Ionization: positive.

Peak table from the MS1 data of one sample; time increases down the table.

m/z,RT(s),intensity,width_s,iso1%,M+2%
100.962,886,1.1e1,5,-,-
183.965,886,1.0e1,4,-,-
138.978,887,1.9e1,5,-,-
1083.558,887,1.6e1,3,119,-
685.133,887,1.3e1,6,-,-
570.484,887,1.1e1,4,-,-
466.269,887,4.2e1,13,-,-
141.990,887,4.1e1,6,-,-
145.962,887,2.8e1,7,-,-
1082.576,887,1.7e1,3,-,-
605.589,887,9.8e0,5,-,-
144.990,888,1.8e1,4,-,-
1101.894,888,1.1e1,2,-,-
632.629,888,1.0e1,3,-,-
616.415,888,2.7e1,5,-,-
534.512,888,1.5e1,6,-,-
602.558,888,1.2e1,4,-,-
851.564,888,1.2e1,5,-,-
311.262,889,4.7e1,13,30,-
113.020,889,4.1e1,4,-,-
868.556,889,1.7e1,3,-,-
650.668,889,1.2e1,5,-,-
641.118,889,1.2e1,6,-,-
454.233,889,3.4e1,3,-,-
165.992,889,2.1e1,6,-,-
534.497,889,2.0e1,5,-,-
455.229,889,1.9e1,5,-,-
636.651,890,1.8e1,4,-,-
715.202,890,1.1e1,10,-,-
270.098,890,3.8e1,5,-,-
496.493,890,2.3e1,8,-,-
524.517,890,1.8e1,5,-,-
608.610,890,1.5e1,2,-,-
506.262,891,2.0e1,5,-,-
538.535,891,1.9e1,5,-,-
223.994,891,4.1e1,3,-,-
546.512,891,1.9e1,4,-,-
634.428,891,1.3e1,7,-,-
595.613,891,1.2e1,4,-,-
646.631,892,1.8e1,4,-,-
540.565,892,1.6e1,3,-,-
620.619,892,1.6e1,8,-,-
483.282,892,1.5e1,6,-,-
438.388,892,1.0e1,5,-,-
536.204,892,1.0e1,6,-,-
616.429,893,2.9e1,12,-,-
601.436,893,2.4e1,4,-,-
648.664,893,1.5e1,3,-,-
313.275,894,3.7e1,14,-,-
578.564,894,1.8e1,8,-,-
610.634,894,1.3e1,4,-,-
290.611,894,1.1e1,6,-,-
102.131,894,1.1e1,7,-,-
156.998,894,1.1e1,4,-,-
599.421,894,4.8e1,5,-,-
286.915,894,1.7e1,6,-,-
602.448,894,1.3e1,6,-,-
600.421,895,4.3e1,7,-,-
480.463,895,1.9e1,12,-,-
536.523,895,2.4e1,9,-,-
664.673,895,1.3e1,4,-,-
592.587,896,2.2e1,7,-,-
633.421,896,1.8e1,4,-,-
381.236,896,1.6e1,3,-,-
522.505,896,3.3e1,15,-,-
615.409,896,2.6e1,7,-,-
520.489,896,2.2e1,11,-,-
552.553,896,2.2e1,5,-,-
676.682,896,1.4e1,6,-,-
619.613,896,1.3e1,5,-,-
182.199,897,1.4e1,6,-,-
484.497,897,1.2e1,4,-,-
504.466,897,1.2e1,5,-,-
522.513,897,2.6e1,6,-,-
632.613,897,1.8e1,7,-,-
602.578,897,1.6e1,9,-,-
579.576,897,1.2e1,7,-,-
452.416,897,1.2e1,7,-,-
478.449,897,1.1e1,11,-,-
103.959,897,1.1e1,4,-,-
505.265,898,3.9e1,12,-,-
138.982,898,2.4e1,10,-,-
636.653,898,2.2e1,4,-,-
313.907,898,1.9e1,3,-,-
558.510,898,1.4e1,2,-,-
146.984,898,1.3e1,9,-,-
549.525,898,1.3e1,5,-,-
271.105,898,1.2e1,5,-,-
101.969,898,1.0e1,4,-,-
674.653,898,1.4e1,4,-,-
664.662,898,1.2e1,4,-,-
241.892,899,4.2e1,8,-,-
576.552,899,2.3e1,4,-,-
622.633,899,1.7e1,7,-,-
167.993,899,1.5e1,8,-,-
537.526,899,1.4e1,6,-,-
354.347,899,3.0e1,3,-,-
662.676,899,1.9e1,7,-,-
576.564,899,1.9e1,6,-,-
124.963,899,1.1e1,4,-,-
616.568,900,2.1e1,5,-,-
509.491,900,1.5e1,13,-,-
263.241,900,1.4e1,4,-,-
110.975,900,9.7e0,5,-,-
335.164,900,2.8e1,4,-,-
541.203,900,2.6e1,7,-,-
510.512,900,2.2e1,6,-,-
590.573,900,2.1e1,3,-,-
453.799,900,2.0e1,5,-,-
578.572,900,1.8e1,6,-,-
568.579,900,1.7e1,3,-,-
339.173,901,3.9e1,4,-,-
526.532,901,1.8e1,5,-,-
483.487,901,1.4e1,2,-,-
284.918,901,4.3e1,8,-,-
245.885,901,3.5e1,10,-,-
566.564,901,2.8e1,9,-,-
536.523,901,2.4e1,3,-,-
620.613,901,2.4e1,4,-,-
606.608,901,2.4e1,7,-,-
618.594,901,2.1e1,4,-,-
534.499,901,2.0e1,6,-,-
492.453,901,2.0e1,11,-,-
582.604,901,1.8e1,3,-,-
494.822,901,1.4e1,5,-,-
354.945,901,1.3e1,5,-,-
478.440,901,1.2e1,5,-,-
746.576,901,1.0e1,6,-,-
547.516,902,1.7e1,4,-,-
182.196,902,1.6e1,3,-,-
504.457,902,1.1e1,9,-,-
145.959,902,4.3e1,16,-,-
554.567,902,2.3e1,8,-,-
498.502,902,1.8e1,4,-,-
637.660,902,1.5e1,7,-,-
611.641,902,1.2e1,5,-,-
357.271,902,1.1e1,6,-,-
524.520,903,2.7e1,7,-,-
604.599,903,2.0e1,7,-,-
286.908,903,1.7e1,4,-,-
183.974,903,1.5e1,5,-,-
551.541,903,1.3e1,6,-,-
245.888,903,3.4e1,4,-,-
594.604,903,2.5e1,6,-,-
592.578,903,2.4e1,11,-,-
618.606,903,2.4e1,11,-,-
568.591,903,2.4e1,8,-,-
496.251,903,1.8e1,5,-,-
630.594,903,1.5e1,4,-,-
484.489,903,1.5e1,4,-,-
970.604,903,1.4e1,4,-,-
314.910,903,1.3e1,3,-,-
111.280,903,1.1e1,4,-,-
508.489,904,3.4e1,4,-,-
482.478,904,2.9e1,7,-,-
532.493,904,2.0e1,10,-,-
572.525,904,1.3e1,6,-,-
621.278,904,3.5e1,4,-,-
113.520,904,1.5e1,8,-,-
270.104,904,1.5e1,3,-,-
561.522,904,1.4e1,4,-,-
102.132,904,1.4e1,5,-,-
562.542,905,2.6e1,7,-,-
283.285,905,1.8e1,4,-,-
633.639,905,1.6e1,3,-,-
611.476,905,1.5e1,4,-,-
534.511,905,3.5e1,14,-,-
600.416,905,2.2e1,7,-,-
560.518,905,2.2e1,6,-,-
125.975,905,1.5e1,14,-,-
102.510,905,1.1e1,4,-,-
583.618,905,1.0e1,5,-,-
975.580,906,2.9e1,11,-,-
520.496,906,2.5e1,6,46,-
480.462,906,1.8e1,8,-,-
308.302,906,5.1e1,4,-,-
142.992,906,4.1e1,9,-,-
482.470,906,2.5e1,7,-,-
510.506,906,2.2e1,3,-,-
662.658,906,2.2e1,5,-,-
291.277,906,1.7e1,3,-,-
507.271,906,1.7e1,5,-,-
110.522,906,1.5e1,6,-,-
603.576,906,1.5e1,6,-,-
285.925,906,1.1e1,4,-,-
156.995,907,2.5e1,12,-,-
615.416,907,1.9e1,3,-,-
616.596,907,1.8e1,6,-,-
496.750,907,1.5e1,5,-,-
537.195,907,1.3e1,4,-,-
525.534,907,1.2e1,6,-,-
606.613,907,3.4e1,7,-,-
567.569,907,1.9e1,5,-,-
494.817,908,1.7e1,6,-,-
644.619,908,1.7e1,7,-,-
112.960,908,1.0e1,4,-,-
172.985,908,9.5e0,6,-,-
550.546,908,3.4e1,5,-,-
190.003,908,3.0e1,2,-,-
596.605,908,2.3e1,6,-,-
